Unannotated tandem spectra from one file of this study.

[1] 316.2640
Tall, 33-100% | 105.0699	119.0855	131.0855	147.1171	149.1328	161.1327	189.1279
Medium, 8-33% | 107.0852	109.1009	121.1008	133.1017	135.1167	159.1171	171.1173	173.1324	175.1483	185.1330	225.1642
